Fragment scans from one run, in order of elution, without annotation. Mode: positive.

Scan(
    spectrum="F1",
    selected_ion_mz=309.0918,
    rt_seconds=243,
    ms2=[(291.081,4),(281.098,3),(264.090,14),(263.086,100),(250.164,6),(235.090,9),(234.084,3),(232.065,3),(217.079,4),(207.095,9),(206.087,20),(205.078,5),(180.085,3),(154.035,6),(136.923,5),(126.039,3),(117.072,2),(98.007,2)]
)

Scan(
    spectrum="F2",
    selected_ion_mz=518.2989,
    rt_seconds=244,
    ms2=[(518.299,56),(400.354,6),(399.352,30),(398.348,100)]
)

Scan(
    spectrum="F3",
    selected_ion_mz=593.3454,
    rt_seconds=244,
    ms2=[(593.345,51),(471.278,13),(470.275,58),(469.266,23),(468.260,24),(346.190,6),(345.186,39),(344.181,100),(343.173,47)]
)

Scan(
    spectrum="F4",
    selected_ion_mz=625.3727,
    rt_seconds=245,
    ms2=[(623.045,11),(622.042,42),(595.353,6),(594.348,31),(593.346,76),(540.018,4),(470.268,7),(469.263,32),(468.259,100),(467.250,4),(466.243,5),(345.185,10),(344.181,40),(343.173,14),(329.157,5),(302.166,3),(301.161,11),(289.161,3)]
)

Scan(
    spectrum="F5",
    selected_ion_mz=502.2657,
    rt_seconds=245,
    ms2=[(485.265,2),(484.254,9),(375.159,4),(359.167,5),(347.168,4),(345.152,3),(331.171,2),(309.195,2),(304.182,2),(303.175,14),(291.176,15),(273.165,3),(231.153,4),(197.105,5),(196.101,19),(195.089,13),(194.086,100),(181.109,3),(180.106,12),(167.095,6),(166.090,35),(154.090,3),(153.077,3),(152.074,32),(138.093,3),(136.079,3),(126.096,3),(120.084,3)]
)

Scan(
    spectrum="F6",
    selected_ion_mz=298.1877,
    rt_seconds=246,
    ms2=[(286.174,24),(285.169,100),(283.156,8),(273.167,9),(272.160,33),(271.152,19),(270.145,14),(227.159,11),(226.152,18),(225.145,24),(214.151,8),(213.146,45),(212.138,41),(211.131,30),(198.122,11),(180.108,34),(178.092,27),(166.092,90),(160.081,13),(152.076,31),(150.097,9),(148.079,9),(134.100,11),(126.096,73),(124.080,31),(122.101,16),(108.085,13),(83.089,51)]
)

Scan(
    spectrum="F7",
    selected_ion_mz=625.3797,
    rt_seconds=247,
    ms2=[(623.051,25),(622.049,100),(596.371,2),(595.364,7),(594.356,20),(593.352,52),(558.034,5),(541.029,3),(540.024,14),(478.005,4),(476.011,3),(470.277,6),(469.269,21),(468.265,68),(467.256,2),(466.249,3),(456.004,4),(413.990,2),(393.985,2),(345.188,7),(344.184,24),(343.177,10),(329.160,4),(302.168,2),(301.165,8),(289.166,2)]
)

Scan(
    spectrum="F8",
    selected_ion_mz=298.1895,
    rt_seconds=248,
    ms2=[(286.176,19),(285.171,100),(273.170,10),(272.162,35),(271.156,27),(270.149,12),(269.140,10),(227.161,10),(226.153,15),(225.149,29),(213.147,37),(212.138,24),(211.132,28),(199.130,8),(198.124,13),(180.109,36),(178.094,38),(167.097,11),(166.093,98),(160.083,14),(152.077,40),(148.082,13),(134.102,9),(126.097,86),(124.080,23),(122.102,13),(108.085,10),(83.089,62)]
)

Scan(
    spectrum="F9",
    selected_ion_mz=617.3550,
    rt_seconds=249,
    ms2=[(617.354,100),(595.371,11),(573.364,5),(558.039,6),(540.028,14),(508.230,8),(493.270,23),(492.266,73),(478.010,6),(471.287,4),(470.282,11),(448.276,5),(383.143,8),(368.181,4),(367.179,19),(345.195,9),(327.181,24),(325.166,5),(323.186,5),(316.184,5),(315.181,28),(313.166,5),(281.174,9),(203.096,6),(202.092,47),(190.092,26),(158.101,6),(148.079,16)]
)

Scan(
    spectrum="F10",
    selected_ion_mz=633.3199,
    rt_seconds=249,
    ms2=[(633.323,68),(618.355,10),(617.356,33),(596.375,13),(595.373,31),(510.236,6),(509.242,30),(508.234,100),(492.271,22),(471.288,11),(470.285,39),(402.162,11),(401.155,46),(385.156,7),(384.146,17),(383.143,68),(345.195,29),(329.166,6),(327.180,6),(202.090,6),(201.131,7),(177.118,27),(146.100,7),(144.082,10),(133.091,49),(129.108,13),(124.086,8),(89.064,31)]
)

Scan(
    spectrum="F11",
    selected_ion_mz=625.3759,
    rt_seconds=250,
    ms2=[(623.048,27),(622.046,100),(595.354,3),(594.352,13),(593.349,35),(558.032,5),(541.022,3),(540.021,13),(478.002,4),(476.008,3),(470.269,3),(469.266,14),(468.262,40),(466.246,2),(456.000,3),(415.984,3),(413.990,2),(393.982,4),(345.187,4),(344.183,16),(343.175,5),(331.963,2),(329.160,2),(301.165,6)]
)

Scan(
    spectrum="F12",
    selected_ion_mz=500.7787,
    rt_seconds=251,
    ms2=[(499.235,24),(469.267,30),(468.263,100),(409.204,16),(408.205,27),(391.193,15),(390.195,42),(375.166,23),(345.186,25),(344.181,77),(343.172,20),(329.162,12),(303.185,11),(301.162,25),(275.182,13),(273.169,20),(241.108,13),(234.178,21),(194.087,60),(180.109,15),(168.107,13),(166.091,40),(156.015,26),(152.075,23),(150.096,14),(126.095,32),(125.111,28),(84.084,13)]
)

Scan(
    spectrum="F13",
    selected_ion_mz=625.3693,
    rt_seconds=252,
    ms2=[(623.041,26),(622.038,100),(595.348,6),(594.346,28),(593.342,69),(558.024,4),(541.014,2),(540.014,14),(477.997,6),(476.003,3),(470.263,6),(469.261,33),(468.257,95),(467.248,2),(466.242,2),(455.993,3),(415.979,2),(413.984,2),(393.978,3),(345.183,9),(344.179,43),(343.172,12),(329.156,6),(302.164,3),(301.160,12),(289.161,2)]
)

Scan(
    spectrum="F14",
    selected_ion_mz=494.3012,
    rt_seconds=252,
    ms2=[(494.300,13),(416.351,4),(415.347,32),(414.344,100),(397.336,14),(396.333,47)]
)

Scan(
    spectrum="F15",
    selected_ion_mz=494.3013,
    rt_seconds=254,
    ms2=[(494.300,14),(492.219,6),(474.363,3),(473.357,3),(429.238,3),(416.351,6),(415.346,30),(414.343,100),(411.224,3),(399.352,2),(398.347,8),(397.337,19),(396.334,51),(129.105,2)]
)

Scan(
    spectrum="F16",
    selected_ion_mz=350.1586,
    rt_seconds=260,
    ms2=[(199.064,2),(198.061,28),(182.047,4),(181.053,10),(180.051,100),(167.092,8),(166.089,95),(153.058,3),(152.055,47),(148.078,11),(126.093,12),(106.066,5),(83.087,5)]
)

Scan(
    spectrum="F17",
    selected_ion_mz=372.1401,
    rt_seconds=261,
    ms2=[(372.138,47),(346.133,5),(345.127,19),(345.066,7),(334.296,4),(313.157,10),(221.046,15),(220.043,100),(188.071,10),(149.078,11),(148.075,83),(136.078,3),(132.082,3)]
)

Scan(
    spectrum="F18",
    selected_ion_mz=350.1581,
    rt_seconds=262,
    ms2=[(199.065,2),(198.061,27),(181.053,9),(180.050,100),(167.092,11),(166.089,87),(153.058,5),(152.055,46),(148.077,9),(126.093,12),(106.067,8),(83.087,6)]
)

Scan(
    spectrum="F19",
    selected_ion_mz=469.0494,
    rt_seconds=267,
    ms2=[(452.042,4),(451.038,18),(450.043,4),(449.040,19),(371.121,5),(370.118,32),(369.114,100),(352.110,7),(339.103,3),(226.064,2),(208.053,2),(144.054,2)]
)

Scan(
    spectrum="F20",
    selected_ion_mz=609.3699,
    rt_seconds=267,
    ms2=[(609.371,53),(486.293,4),(485.289,20),(484.287,72),(360.205,9),(359.201,43),(358.194,3),(320.173,15),(319.169,100),(317.154,5),(303.174,3),(301.158,3),(291.175,3),(259.148,3),(250.162,2),(194.084,5),(180.105,8),(166.088,2),(126.093,3)]
)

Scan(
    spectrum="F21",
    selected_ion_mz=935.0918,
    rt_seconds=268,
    ms2=[(470.054,9),(469.049,41),(468.055,11),(467.051,41),(452.041,19),(451.039,93),(450.043,19),(449.041,100),(371.124,3),(370.121,9),(369.114,7)]
)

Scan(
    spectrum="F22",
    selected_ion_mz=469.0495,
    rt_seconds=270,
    ms2=[(452.037,4),(451.039,16),(450.040,4),(449.039,19),(371.119,5),(370.117,30),(369.113,100),(352.111,8),(339.103,4),(302.160,11),(301.158,82),(273.163,3),(226.064,2)]
)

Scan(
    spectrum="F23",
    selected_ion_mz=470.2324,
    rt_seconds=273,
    ms2=[(451.035,20),(450.036,7),(449.043,4),(431.282,49),(393.206,3),(388.317,4),(371.124,4),(370.119,30),(369.112,57),(355.264,6),(352.111,5),(302.161,23),(301.158,100),(301.106,4),(273.162,6),(259.142,3),(236.040,4),(164.107,3),(133.086,5),(121.100,5),(83.086,4)]
)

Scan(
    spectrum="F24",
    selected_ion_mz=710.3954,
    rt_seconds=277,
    ms2=[(710.394,20),(708.380,6),(595.358,5),(593.334,4),(587.318,11),(586.315,40),(585.310,100),(584.302,5),(583.293,5),(535.234,4),(517.228,3),(495.265,3),(469.255,6),(468.252,20),(460.225,7),(459.217,5),(458.215,4),(457.257,4),(456.254,21),(414.202,3),(396.195,8),(345.176,3),(344.172,16),(343.169,87),(331.168,9),(293.133,5),(180.103,3),(113.061,6)]
)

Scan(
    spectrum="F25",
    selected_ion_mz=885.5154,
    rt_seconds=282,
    ms2=[(885.515,100),(883.498,25),(882.488,1),(762.441,2),(761.433,8),(760.432,19),(759.426,3),(758.413,3),(757.397,1),(636.353,1),(635.348,2),(633.324,1),(594.345,2),(593.338,5),(592.325,1),(591.325,1),(470.259,1),(469.254,5),(468.251,11),(467.239,1),(466.236,3),(456.255,1),(344.171,3),(343.167,17),(136.076,1),(129.104,1),(120.082,1),(113.062,1)]
)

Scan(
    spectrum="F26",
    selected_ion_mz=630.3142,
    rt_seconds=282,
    ms2=[(630.311,79),(628.291,7),(609.327,10),(505.228,10),(502.216,7),(485.227,6),(452.263,10),(382.145,12),(381.144,28),(341.154,24),(340.152,100),(339.142,18),(336.175,6),(321.184,6),(319.151,6),(314.165,7),(313.155,57),(267.097,11),(211.076,7),(190.123,6),(167.075,6),(166.087,10),(164.924,7),(129.105,17),(120.081,11),(110.071,6),(84.081,9),(84.043,7)]
)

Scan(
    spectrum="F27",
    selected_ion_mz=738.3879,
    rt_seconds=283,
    ms2=[(738.389,100),(721.383,3),(720.383,5),(678.376,3),(614.309,4),(613.306,14),(599.297,2),(596.296,2),(595.294,9),(553.276,2),(525.248,2),(481.264,4),(434.232,4),(427.193,2),(426.188,10),(382.197,2),(314.119,3),(311.175,2),(286.123,4),(268.170,2),(250.160,6),(215.050,9),(197.039,2),(189.071,2),(180.104,8),(169.079,2),(129.102,2),(120.082,2)]
)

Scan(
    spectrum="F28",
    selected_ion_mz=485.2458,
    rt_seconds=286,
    ms2=[(485.246,100),(413.277,4),(412.220,8),(411.211,14),(361.180,9),(346.151,4),(337.257,4),(278.141,5),(265.133,9),(249.141,7),(246.153,5),(237.152,4),(222.091,4),(220.094,5),(219.126,16),(219.091,5),(192.082,17),(180.108,4),(151.080,4),(140.076,4),(126.054,5)]
)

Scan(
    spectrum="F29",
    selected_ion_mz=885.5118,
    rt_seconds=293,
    ms2=[(885.512,100),(883.495,21),(882.480,4),(762.437,3),(761.427,17),(760.426,36),(759.422,5),(758.413,3),(636.344,2),(635.344,3),(595.342,6),(594.338,28),(593.334,78),(591.316,3),(470.259,5),(469.254,22),(468.250,75),(467.236,3),(466.234,5),(456.254,4),(345.174,2),(344.170,15),(343.166,58),(303.174,2),(180.103,2),(129.101,2)]
)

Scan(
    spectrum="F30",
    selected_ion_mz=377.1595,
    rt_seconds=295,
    ms2=[(328.131,2),(300.139,11),(285.194,3),(268.171,9),(251.162,6),(250.159,29),(230.066,3),(229.064,24),(211.054,4),(203.085,19),(185.073,3),(173.046,3),(172.043,25),(157.023,2),(156.030,3),(155.028,37),(154.033,16),(126.037,4),(120.081,6),(117.070,7),(100.003,4),(99.009,6),(98.006,100),(91.055,4)]
)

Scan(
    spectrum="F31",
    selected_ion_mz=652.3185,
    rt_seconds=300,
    ms2=[(652.315,2),(650.268,4),(607.274,3),(606.277,5),(588.268,2),(529.237,10),(528.236,37),(527.235,100),(510.229,3),(509.228,9),(403.150,8),(402.151,33),(385.147,3),(384.141,16),(347.159,3),(342.127,3),(294.093,11),(250.158,8),(250.102,11),(225.088,8),(198.097,6),(197.093,80),(181.097,2),(179.082,5),(153.103,6),(125.035,4),(120.080,2),(98.007,6)]
)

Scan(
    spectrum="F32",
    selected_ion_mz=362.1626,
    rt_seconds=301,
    ms2=[(347.165,4),(285.204,6),(269.182,5),(268.177,21),(251.169,21),(250.166,91),(199.059,21),(182.052,3),(181.048,32),(169.083,3),(159.107,2),(158.101,4),(156.052,6),(146.100,3),(140.038,3),(139.044,5),(138.041,64),(132.085,2),(131.088,3),(129.073,4),(120.084,17),(117.073,15),(105.072,2),(100.004,4),(99.012,4),(98.009,100),(91.057,8),(72.083,4)]
)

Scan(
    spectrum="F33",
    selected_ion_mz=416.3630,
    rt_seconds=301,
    ms2=[(416.363,100),(400.357,1),(399.354,6),(398.352,18),(274.233,4),(273.228,16),(256.221,4),(255.217,13),(213.169,1),(199.154,1),(185.137,1),(173.137,1),(163.115,1),(162.141,2),(161.137,18),(159.122,2),(147.120,3),(145.105,1),(135.120,1),(133.105,1),(131.089,1),(126.131,4),(124.115,2),(121.104,1),(114.094,1),(109.104,1),(107.089,1),(95.089,1)]
)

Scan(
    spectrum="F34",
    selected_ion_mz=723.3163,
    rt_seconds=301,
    ms2=[(525.264,24),(507.253,19),(482.279,14),(481.272,26),(427.197,32),(426.195,100),(410.253,10),(382.204,20),(365.177,16),(347.167,19),(311.184,30),(298.130,25),(285.204,14),(280.118,14),(272.204,19),(270.135,37),(268.177,21),(251.169,11),(250.165,68),(199.059,73),(181.048,33),(173.078,18),(169.084,20),(138.041,12),(133.089,17),(120.085,12),(98.009,17),(89.063,13)]
)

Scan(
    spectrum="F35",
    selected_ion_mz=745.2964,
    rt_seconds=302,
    ms2=[(745.299,100),(689.258,9),(688.259,19),(687.256,52),(574.234,5),(573.230,14),(572.241,3),(547.245,7),(221.145,6),(188.108,4),(177.117,19),(175.101,3),(168.111,5),(166.097,4),(155.102,4),(146.097,8),(144.081,6),(133.089,38),(131.074,4),(129.105,2),(124.084,16),(117.094,2),(113.063,4),(102.070,7),(89.062,19),(87.047,5),(80.056,2),(73.030,3)]
)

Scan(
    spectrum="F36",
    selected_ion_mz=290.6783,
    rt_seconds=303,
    ms2=[(268.177,4),(251.170,9),(250.167,50),(197.080,13),(171.100,8),(158.101,2),(146.101,2),(142.053,4),(141.060,8),(140.057,100),(138.042,5),(129.074,6),(120.085,11),(117.074,14),(105.073,5),(91.057,12),(70.998,4)]
)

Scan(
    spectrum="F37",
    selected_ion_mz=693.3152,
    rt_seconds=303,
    ms2=[(693.314,53),(676.305,9),(675.304,25),(581.257,5),(564.249,8),(563.248,17),(545.237,6),(539.274,8),(538.270,36),(537.268,100),(520.259,11),(519.258,35),(386.164,7),(319.085,6),(302.079,7),(301.073,53),(283.063,15),(263.184,7),(253.105,12),(237.204,5),(237.110,20),(235.094,5),(219.099,9),(202.166,7),(146.064,10),(114.066,6),(113.063,92),(69.036,31)]
)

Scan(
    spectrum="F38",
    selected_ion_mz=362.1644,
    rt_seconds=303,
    ms2=[(360.234,3),(347.167,4),(285.206,6),(280.116,4),(269.181,7),(268.177,23),(266.158,7),(252.136,3),(251.170,19),(250.166,100),(199.059,24),(181.048,33),(158.099,5),(156.053,6),(155.090,4),(155.067,4),(146.102,5),(140.037,4),(138.042,52),(132.085,5),(131.089,6),(129.075,9),(120.086,14),(117.073,20),(105.073,4),(98.009,95),(91.058,8),(72.084,4)]
)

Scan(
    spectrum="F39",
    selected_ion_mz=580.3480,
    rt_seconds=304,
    ms2=[(580.348,4),(411.259,6),(410.256,20),(392.245,8),(376.221,3),(375.218,9),(347.222,3),(297.155,6),(296.151,30),(286.208,8),(285.205,37),(270.154,4),(269.159,18),(268.157,100),(266.140,5),(251.170,10),(250.167,49),(199.078,5),(198.083,11),(197.080,99),(195.065,6),(173.096,3),(172.103,6),(171.100,56),(141.060,4),(140.057,48),(120.085,5),(117.073,3)]
)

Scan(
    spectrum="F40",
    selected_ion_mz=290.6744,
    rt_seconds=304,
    ms2=[(268.173,4),(251.167,9),(250.163,44),(197.078,11),(171.098,7),(146.099,3),(142.052,3),(141.058,8),(140.055,100),(131.088,2),(129.072,6),(120.083,11),(117.072,14),(105.072,4),(91.056,13),(70.997,4)]
)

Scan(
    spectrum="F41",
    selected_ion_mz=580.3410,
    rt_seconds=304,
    ms2=[(580.341,4),(411.252,6),(410.250,16),(392.238,8),(375.211,9),(297.150,6),(296.147,26),(286.204,8),(285.201,35),(270.150,5),(269.156,16),(268.153,94),(266.135,3),(251.165,9),(250.163,43),(199.075,4),(198.080,10),(197.078,100),(177.115,7),(172.100,6),(171.098,53),(144.079,4),(140.056,46),(133.088,9),(124.083,3),(120.083,5),(102.069,4),(89.061,8)]
)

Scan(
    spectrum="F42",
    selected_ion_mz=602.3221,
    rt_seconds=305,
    ms2=[(602.322,100),(600.313,3),(599.233,4),(447.213,3),(446.219,3),(433.235,12),(432.233,48),(301.159,5),(295.117,3),(265.168,3),(221.141,3),(210.120,3),(210.026,8),(200.144,3),(199.102,3),(188.104,3),(177.115,15),(168.108,4),(166.093,5),(146.096,8),(144.080,8),(133.087,23),(124.083,8),(113.063,5),(102.070,6),(89.062,7),(84.083,3),(69.035,5)]
)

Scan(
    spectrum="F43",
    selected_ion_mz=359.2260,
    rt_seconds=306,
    ms2=[(359.226,100),(266.153,4),(250.163,5),(140.055,12),(120.084,4),(107.051,4),(98.007,9)]
)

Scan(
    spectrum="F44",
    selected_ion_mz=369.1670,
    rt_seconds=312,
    ms2=[(285.201,2),(284.147,9),(268.173,6),(251.166,5),(250.164,18),(214.076,4),(213.072,30),(188.095,2),(187.093,19),(160.053,3),(158.047,5),(157.053,10),(156.050,100),(138.040,2),(126.040,6),(120.083,4),(117.072,7),(100.003,2),(99.012,3),(98.008,45),(91.056,3),(70.997,2)]
)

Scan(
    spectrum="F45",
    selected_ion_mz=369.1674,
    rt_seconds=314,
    ms2=[(284.145,5),(268.173,5),(251.165,5),(250.163,19),(215.072,2),(214.076,4),(213.073,30),(187.093,15),(158.048,6),(157.053,10),(156.050,100),(138.038,2),(126.039,6),(120.084,5),(117.073,5),(100.004,3),(99.010,2),(98.008,55),(91.055,2),(70.996,2)]
)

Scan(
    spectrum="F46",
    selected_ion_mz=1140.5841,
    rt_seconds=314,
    ms2=[(1140.584,100),(985.543,4),(984.541,7),(804.411,3),(749.352,2),(748.349,5),(684.388,3),(595.349,7),(594.345,35),(593.343,90),(469.261,9),(468.257,29),(392.208,2),(344.179,2)]
)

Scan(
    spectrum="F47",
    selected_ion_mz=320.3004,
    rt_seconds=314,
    ms2=[(320.300,100),(157.103,1),(81.055,1),(80.052,11)]
)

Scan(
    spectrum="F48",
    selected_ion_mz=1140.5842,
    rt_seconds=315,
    ms2=[(1140.583,100),(1138.567,8),(986.547,2),(985.544,5),(984.540,10),(805.416,2),(804.411,3),(766.358,1),(750.353,1),(749.352,3),(748.349,8),(700.382,2),(692.362,1),(685.389,2),(684.386,5),(595.348,2),(594.346,8),(593.342,21),(592.331,1),(591.327,3),(559.301,1),(469.261,2),(468.256,7),(466.241,2),(418.188,2),(392.207,4),(275.180,3),(113.062,2)]
)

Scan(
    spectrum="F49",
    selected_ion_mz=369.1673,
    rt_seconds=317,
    ms2=[(347.163,2),(285.200,3),(284.148,10),(268.174,10),(266.138,3),(251.166,7),(250.163,32),(213.073,15),(195.062,6),(187.093,15),(169.082,11),(157.026,2),(156.050,16),(155.030,58),(140.055,4),(138.040,19),(129.072,2),(120.083,6),(117.072,8),(100.003,4),(99.011,6),(98.008,100),(91.056,5),(70.997,3)]
)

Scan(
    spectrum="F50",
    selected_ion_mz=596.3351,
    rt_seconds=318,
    ms2=[(596.339,12),(553.268,7),(471.265,7),(470.275,20),(417.347,10),(410.252,17),(400.340,7),(399.331,28),(375.209,10),(345.190,9),(313.145,8),(312.143,36),(286.202,13),(285.202,40),(285.152,11),(284.147,100),(269.178,8),(268.175,11),(266.140,12),(251.166,13),(250.164,35),(213.073,42),(187.093,33),(180.106,11),(156.047,7),(155.029,25),(120.084,7),(98.008,43)]
)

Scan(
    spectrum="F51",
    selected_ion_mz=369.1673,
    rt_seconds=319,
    ms2=[(285.203,3),(284.148,8),(268.174,8),(266.137,3),(251.167,7),(250.163,29),(213.073,11),(195.062,5),(187.093,14),(169.083,10),(157.026,2),(156.050,14),(155.030,51),(146.099,2),(140.055,5),(138.039,19),(129.072,3),(120.083,6),(117.072,10),(100.004,4),(99.011,3),(98.008,100),(91.056,5),(70.997,3)]
)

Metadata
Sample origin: Homo sapiens
Mass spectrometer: maXis
Preparation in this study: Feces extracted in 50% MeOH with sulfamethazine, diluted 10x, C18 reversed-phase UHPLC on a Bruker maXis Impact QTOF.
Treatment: with buffer
Material: feces
Method: C18 RP-UHPLC, Bruker maXis Impact
Extract: 50% methanol
Clinical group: HIV infection with opioid and methamphetamine addiction
Project: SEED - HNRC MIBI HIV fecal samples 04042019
